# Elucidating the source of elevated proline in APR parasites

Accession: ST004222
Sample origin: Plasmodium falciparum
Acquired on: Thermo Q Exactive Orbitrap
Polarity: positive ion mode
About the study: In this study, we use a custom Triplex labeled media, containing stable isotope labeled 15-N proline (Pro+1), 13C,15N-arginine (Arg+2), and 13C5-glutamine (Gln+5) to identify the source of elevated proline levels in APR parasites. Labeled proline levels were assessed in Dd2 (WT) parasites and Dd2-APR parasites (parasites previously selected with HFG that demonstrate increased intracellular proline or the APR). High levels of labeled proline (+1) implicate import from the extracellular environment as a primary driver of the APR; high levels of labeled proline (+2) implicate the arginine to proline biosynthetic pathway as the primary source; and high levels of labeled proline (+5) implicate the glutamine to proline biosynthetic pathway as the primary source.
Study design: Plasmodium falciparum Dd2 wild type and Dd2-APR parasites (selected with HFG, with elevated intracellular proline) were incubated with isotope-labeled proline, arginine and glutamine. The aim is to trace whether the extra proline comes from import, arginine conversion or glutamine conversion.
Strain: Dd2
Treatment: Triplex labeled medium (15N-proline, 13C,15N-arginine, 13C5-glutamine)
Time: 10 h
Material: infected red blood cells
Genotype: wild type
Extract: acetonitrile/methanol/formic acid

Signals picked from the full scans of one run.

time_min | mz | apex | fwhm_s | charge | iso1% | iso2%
0.32 | 82.053 | 3.0e7 | 3 | - | - | -
0.34 | 100.936 | 5.5e6 | 2 | - | - | -
0.34 | 214.007 | 1.3e6 | 1 | - | - | -
0.34 | 214.054 | 9.5e5 | 4 | - | - | -
0.34 | 214.121 | 8.8e5 | 1 | - | - | -
0.35 | 214.174 | 1.2e6 | 3 | - | - | -
0.36 | 82.053 | 2.0e7 | 1 | - | - | -
0.36 | 116.906 | 1.7e6 | 1 | - | - | -
0.36 | 214.006 | 1.1e6 | 1 | - | - | -
0.38 | 118.065 | 5.5e6 | 2 | 1 | 8 | -
0.38 | 141.959 | 4.2e6 | 1 | 1 | 2 | 19
0.38 | 182.985 | 2.7e6 | 2 | - | - | -
0.38 | 159.969 | 2.0e6 | 1 | - | - | -
0.38 | 139.988 | 1.3e6 | 2 | - | - | -
0.38 | 74.096 | 1.3e6 | 2 | 1 | 4 | -
0.38 | 184.986 | 1.1e6 | 2 | - | - | -
0.38 | 138.996 | 9.2e5 | 2 | - | - | -
0.38 | 172.957 | 7.3e5 | 2 | - | - | -
0.38 | 131.930 | 7.2e5 | 1 | - | - | -
0.39 | 144.982 | 1.9e6 | 3 | 1 | 5 | 44
0.39 | 163.133 | 1.2e6 | 12 | 1 | 10 | -
0.39 | 101.079 | 9.3e5 | 68 | 1 | 5 | -
0.41 | 100.076 | 1.6e7 | 1 | - | - | -
0.43 | 100.076 | 1.6e7 | 2 | - | - | -
0.48 | 141.959 | 7.3e5 | 5 | - | - | -
0.49 | 100.076 | 1.5e7 | 5 | - | - | -
0.58 | 100.076 | 1.3e7 | 7 | - | - | -
0.62 | 182.985 | 2.1e6 | 25 | - | - | -
0.69 | 100.076 | 1.3e7 | 3 | - | - | -
0.73 | 141.959 | 8.4e5 | 21 | 1 | 4 | -
0.76 | 100.076 | 1.2e7 | 3 | - | - | -
0.86 | 100.076 | 1.2e7 | 3 | - | - | -
0.87 | 118.066 | 7.9e5 | 1 | - | - | -
0.90 | 223.989 | 7.1e5 | 59 | 1 | 4 | -
0.90 | 100.076 | 1.2e7 | 5 | - | - | -
0.97 | 118.066 | 8.5e5 | 2 | - | - | -
1.03 | 421.026 | 1.1e6 | 8 | - | - | -
1.07 | 355.064 | 8.8e5 | 6 | 1 | 21 | 3
1.25 | 100.076 | 1.1e7 | 10 | - | - | -
1.36 | 100.076 | 1.1e7 | 2 | - | - | -
